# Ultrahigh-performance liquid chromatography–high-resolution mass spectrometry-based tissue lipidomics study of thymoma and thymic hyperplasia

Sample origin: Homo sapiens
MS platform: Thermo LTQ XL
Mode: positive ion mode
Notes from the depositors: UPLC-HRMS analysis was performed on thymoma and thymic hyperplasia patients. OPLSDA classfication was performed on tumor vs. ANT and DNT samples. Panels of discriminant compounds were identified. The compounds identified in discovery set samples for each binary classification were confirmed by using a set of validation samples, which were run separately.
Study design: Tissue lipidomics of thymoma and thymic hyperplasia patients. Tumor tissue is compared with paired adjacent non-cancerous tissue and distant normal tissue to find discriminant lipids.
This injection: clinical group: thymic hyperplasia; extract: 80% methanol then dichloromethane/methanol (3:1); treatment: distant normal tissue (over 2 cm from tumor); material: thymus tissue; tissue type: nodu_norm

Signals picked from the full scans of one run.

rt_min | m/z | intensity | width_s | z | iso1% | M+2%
16.27 | 102.127 | 4.9e5 | 5 | - | - | -
16.27 | 118.086 | 9.8e4 | 22 | - | - | -
16.27 | 324.216 | 7.1e4 | 76 | - | - | -
16.29 | 121.122 | 3.8e5 | 5 | - | - | -
16.29 | 948.799 | 1.2e5 | 5 | 1 | 46 | 15
16.29 | 740.675 | 7.2e4 | 8 | 1 | 38 | 7
16.31 | 102.127 | 4.7e5 | 7 | - | - | -
16.31 | 920.769 | 1.8e5 | 6 | 1 | 56 | -
16.32 | 820.737 | 6.6e5 | 7 | 1 | 40 | 7
16.32 | 766.692 | 2.6e5 | 9 | 1 | 41 | 26
16.34 | 818.724 | 1.1e6 | 7 | 1 | 56 | -
16.34 | 846.753 | 9.3e5 | 7 | 1 | 50 | 9
16.34 | 792.708 | 6.9e5 | 8 | 1 | 52 | -
16.36 | 121.122 | 4.9e5 | 8 | - | - | -
16.37 | 844.740 | 1.7e6 | 7 | 1 | 57 | -
16.37 | 872.767 | 1.1e6 | 9 | 1 | 47 | 9
16.39 | 102.757 | 1.0e5 | 3 | - | - | -
16.39 | 102.869 | 8.4e4 | 4 | - | - | -
16.42 | 896.771 | 6.4e6 | 7 | 1 | 63 | -
16.42 | 924.801 | 2.6e6 | 8 | 1 | 66 | 19
16.42 | 102.757 | 1.5e5 | 7 | - | - | -
16.44 | 870.756 | 3.0e6 | 9 | 1 | 62 | -
16.44 | 102.127 | 4.2e5 | 7 | - | - | -
16.46 | 920.767 | 8.3e4 | 7 | - | - | -
16.50 | 121.122 | 5.4e5 | 7 | - | - | -
16.50 | 102.127 | 4.9e5 | 8 | - | - | -
16.52 | 780.707 | 2.1e5 | 11 | 1 | 39 | 4
16.54 | 808.737 | 1.6e5 | 8 | 1 | 38 | 8
16.55 | 121.122 | 5.6e5 | 18 | - | - | -
16.55 | 858.754 | 2.0e5 | 6 | 1 | 44 | -
16.55 | 886.784 | 1.1e5 | 6 | 1 | 46 | 13
16.55 | 884.769 | 8.9e4 | 6 | 1 | 54 | -
16.57 | 806.723 | 2.9e5 | 11 | 1 | 41 | -
16.57 | 834.754 | 2.0e5 | 8 | 1 | 42 | 7
16.57 | 948.800 | 1.9e5 | 7 | 1 | 53 | -
16.57 | 832.738 | 1.2e5 | 11 | 1 | 43 | -
16.57 | 976.830 | 8.7e4 | 6 | 1 | 50 | 18
16.59 | 922.787 | 7.4e5 | 6 | 1 | 61 | -
16.59 | 950.816 | 4.2e5 | 6 | 1 | 55 | 12
16.61 | 102.127 | 4.8e5 | 15 | 1 | 6 | -
16.64 | 768.707 | 1.4e5 | 10 | 1 | 38 | 9
16.66 | 794.724 | 7.3e5 | 10 | 1 | 47 | 9
16.66 | 876.791 | 1.4e5 | 5 | 1 | 14 | -
16.67 | 102.981 | 1.4e5 | 4 | - | - | -
16.69 | 846.756 | 4.9e6 | 7 | 1 | 58 | 26
16.69 | 820.740 | 2.4e6 | 8 | 1 | 57 | -
16.69 | 100.090 | 3.1e5 | 4 | - | - | -
16.72 | 872.772 | 2.3e7 | 6 | 1 | 61 | 22
16.72 | 898.786 | 1.8e7 | 7 | 1 | 63 | -
16.72 | 926.816 | 3.2e6 | 9 | 1 | 62 | 15
16.72 | 100.090 | 4.3e5 | 7 | - | - | -
16.72 | 102.981 | 1.7e5 | 6 | - | - | -
16.72 | 100.202 | 1.5e5 | 8 | - | - | -
16.72 | 103.092 | 1.0e5 | 8 | - | - | -
16.72 | 877.722 | 7.1e4 | 9 | 1 | 56 | 18
16.73 | 873.747 | 9.6e4 | 5 | - | - | -
16.76 | 924.800 | 7.5e5 | 13 | - | - | -
16.76 | 121.122 | 6.5e5 | 18 | - | - | -
16.76 | 102.091 | 7.0e4 | 139 | - | - | -
16.78 | 103.111 | 1.2e5 | 14 | - | - | -
16.82 | 782.722 | 1.4e5 | 10 | 1 | 37 | 11
16.82 | 118.086 | 1.0e5 | 31 | - | - | -
16.84 | 860.771 | 6.0e5 | 7 | 1 | 51 | -
16.84 | 950.815 | 3.0e5 | 7 | 1 | 53 | -
16.84 | 978.845 | 6.8e4 | 7 | 1 | 63 | 17
16.86 | 808.739 | 4.6e5 | 10 | 1 | 47 | 13
16.86 | 925.803 | 4.6e5 | 13 | - | - | -
16.86 | 886.786 | 4.0e5 | 7 | 1 | 50 | -
16.86 | 952.830 | 2.9e5 | 10 | 1 | 55 | -
16.86 | 888.800 | 2.5e5 | 6 | 1 | 44 | 10
16.86 | 914.815 | 1.5e5 | 6 | 1 | 49 | 11
16.87 | 834.755 | 4.9e5 | 10 | 1 | 51 | -
16.87 | 102.127 | 4.7e5 | 4 | - | - | -
16.87 | 836.768 | 2.5e5 | 8 | 1 | 36 | 8
16.92 | 102.127 | 4.8e5 | 8 | - | - | -
16.92 | 174.160 | 1.1e5 | 52 | 1 | 5 | -
16.94 | 100.202 | 2.9e5 | 3 | - | - | -
16.97 | 822.755 | 2.0e6 | 8 | 1 | 53 | 9
16.97 | 100.091 | 1.0e6 | 5 | 3 | 15 | -
16.97 | 103.205 | 1.3e5 | 10 | - | - | -
16.99 | 900.802 | 1.9e7 | 7 | 1 | 63 | -
16.99 | 928.831 | 2.5e6 | 10 | 1 | 54 | 13
16.99 | 100.091 | 1.1e6 | 4 | 3 | 13 | -
16.99 | 100.202 | 7.1e5 | 5 | - | - | -
16.99 | 796.738 | 2.2e5 | 14 | 1 | 44 | 11
16.99 | 901.837 | 7.9e4 | 9 | 1 | 65 | 19
16.99 | 103.316 | 6.9e4 | 10 | - | - | -
17.00 | 874.787 | 3.1e7 | 7 | 1 | 61 | 22
17.00 | 848.772 | 6.8e6 | 7 | 1 | 59 | 18
17.00 | 100.314 | 4.3e5 | 4 | - | - | -
17.01 | 926.815 | 1.1e6 | 9 | 1 | 50 | 2
17.01 | 100.090 | 1.1e6 | 4 | 3 | 14 | -
17.01 | 900.849 | 9.6e4 | 6 | 1 | 75 | 54
17.01 | 901.762 | 8.9e4 | 7 | 1 | 63 | 22
17.04 | 879.737 | 7.6e4 | 9 | - | - | -
17.06 | 121.122 | 7.3e5 | 5 | - | - | -
17.06 | 100.314 | 3.6e5 | 5 | - | - | -
17.06 | 102.091 | 7.1e4 | 16 | - | - | -
17.07 | 102.127 | 5.0e5 | 6 | - | - | -
17.09 | 954.845 | 1.0e5 | 11 | 1 | 63 | -
17.11 | 952.830 | 1.2e5 | 8 | 1 | 66 | -
17.12 | 862.786 | 6.1e5 | 8 | 1 | 57 | -
17.12 | 102.127 | 4.8e5 | 12 | - | - | -
17.12 | 103.111 | 1.2e5 | 4 | - | - | -
17.12 | 118.086 | 1.1e5 | 6 | 1 | 3 | -
17.14 | 888.801 | 5.9e5 | 7 | 1 | 56 | -
17.14 | 836.770 | 5.1e5 | 9 | 1 | 49 | 16
17.14 | 810.754 | 2.3e5 | 9 | 1 | 42 | 8
17.14 | 916.830 | 2.0e5 | 6 | 1 | 53 | 13
17.14 | 914.814 | 7.7e4 | 7 | 1 | 46 | -
17.17 | 824.770 | 1.3e6 | 13 | 1 | 55 | 12
17.17 | 102.127 | 5.1e5 | 9 | - | - | -
17.17 | 853.804 | 3.1e5 | 6 | 1 | 22 | 3
17.27 | 876.803 | 1.8e7 | 6 | 1 | 61 | 23
17.27 | 902.817 | 1.2e7 | 7 | 1 | 64 | -
17.27 | 928.832 | 1.4e6 | 7 | 1 | 59 | -
17.27 | 100.314 | 7.3e5 | 5 | 3 | 15 | -
17.27 | 100.426 | 4.5e5 | 5 | - | - | -
17.27 | 100.538 | 3.0e5 | 8 | - | - | -
17.27 | 103.205 | 7.4e4 | 7 | - | - | -
17.28 | 850.787 | 4.7e6 | 7 | 1 | 58 | -
17.28 | 930.846 | 2.2e6 | 10 | 1 | 57 | 12
17.28 | 121.122 | 7.5e5 | 6 | - | - | -
17.28 | 100.314 | 7.0e5 | 7 | 3 | 16 | -
17.28 | 956.860 | 1.2e5 | 9 | 1 | 61 | 19
17.28 | 103.429 | 1.2e5 | 10 | - | - | -
17.31 | 102.127 | 4.9e5 | 4 | - | - | -
17.31 | 100.426 | 3.6e5 | 4 | - | - | -
17.33 | 121.122 | 7.9e5 | 4 | - | - | -
17.33 | 103.111 | 1.5e5 | 10 | - | - | -
17.33 | 502.291 | 8.1e4 | 7 | 1 | 27 | -
17.34 | 102.127 | 4.7e5 | 5 | - | - | -
17.37 | 132.101 | 1.0e5 | 25 | - | - | -
17.39 | 102.127 | 5.5e5 | 4 | - | - | -
17.39 | 890.816 | 3.3e5 | 7 | 1 | 53 | 27
17.39 | 478.291 | 2.7e5 | 7 | 1 | 20 | -
17.39 | 864.801 | 2.4e5 | 8 | 1 | 51 | 17
17.39 | 918.846 | 1.1e5 | 6 | 1 | 50 | 15
17.39 | 177.033 | 1.1e5 | 33 | - | - | -
17.39 | 838.785 | 1.0e5 | 9 | 1 | 41 | 12
17.39 | 700.526 | 7.7e4 | 7 | 1 | 34 | 7
17.39 | 916.830 | 7.1e4 | 7 | 1 | 50 | -
17.41 | 118.086 | 1.0e5 | 15 | - | - | -
17.46 | 852.802 | 1.7e6 | 8 | 1 | 58 | 14
17.46 | 881.836 | 4.4e5 | 6 | 1 | 21 | 3
17.49 | 102.127 | 5.5e5 | 4 | - | - | -
17.51 | 930.848 | 8.4e5 | 8 | 1 | 64 | -
17.51 | 958.878 | 2.4e5 | 7 | 1 | 52 | 12
17.51 | 100.538 | 1.6e5 | 4 | - | - | -
17.52 | 932.862 | 1.4e6 | 8 | 1 | 56 | 14
17.52 | 121.122 | 6.4e5 | 7 | - | - | -
17.52 | 102.127 | 5.8e5 | 12 | - | - | -
17.52 | 174.160 | 1.1e5 | 11 | - | - | -
17.52 | 103.653 | 7.9e4 | 8 | - | - | -
17.54 | 904.833 | 3.4e6 | 8 | 1 | 64 | 36
17.54 | 100.538 | 2.0e5 | 6 | - | - | -
17.54 | 100.650 | 1.3e5 | 5 | - | - | -
17.54 | 118.086 | 1.1e5 | 11 | - | - | -
17.56 | 878.817 | 1.6e6 | 7 | 1 | 58 | -
17.56 | 132.101 | 1.0e5 | 14 | - | - | -
17.57 | 121.122 | 6.7e5 | 10 | - | - | -
17.57 | 118.086 | 1.0e5 | 3 | - | - | -
17.64 | 102.127 | 6.0e5 | 9 | - | - | -
17.64 | 728.557 | 9.5e4 | 6 | 1 | 31 | -
17.66 | 478.291 | 1.9e5 | 6 | 1 | 16 | -
17.68 | 102.127 | 5.6e5 | 3 | - | - | -
17.71 | 880.833 | 9.0e5 | 8 | 1 | 57 | 13
17.71 | 121.122 | 6.5e5 | 4 | - | - | -
17.71 | 908.863 | 4.7e5 | 7 | 1 | 56 | 12
17.71 | 118.086 | 1.0e5 | 7 | - | - | -
17.74 | 132.101 | 1.0e5 | 8 | - | - | -
17.76 | 103.111 | 1.5e5 | 4 | - | - | -
17.78 | 102.127 | 6.3e5 | 10 | - | - | -
17.78 | 932.863 | 2.2e5 | 7 | 1 | 52 | -
17.78 | 960.892 | 8.4e4 | 7 | 1 | 53 | 19
17.80 | 906.848 | 4.8e5 | 6 | 1 | 58 | -
17.80 | 116.143 | 6.8e4 | 37 | - | - | -
17.81 | 121.122 | 5.8e5 | 4 | - | - | -
17.81 | 934.878 | 2.9e5 | 6 | 1 | 51 | -
17.85 | 121.122 | 6.2e5 | 4 | - | - | -
17.87 | 102.127 | 6.1e5 | 5 | - | - | -
17.92 | 103.111 | 1.4e5 | 5 | - | - | -
17.95 | 121.122 | 6.2e5 | 4 | - | - | -
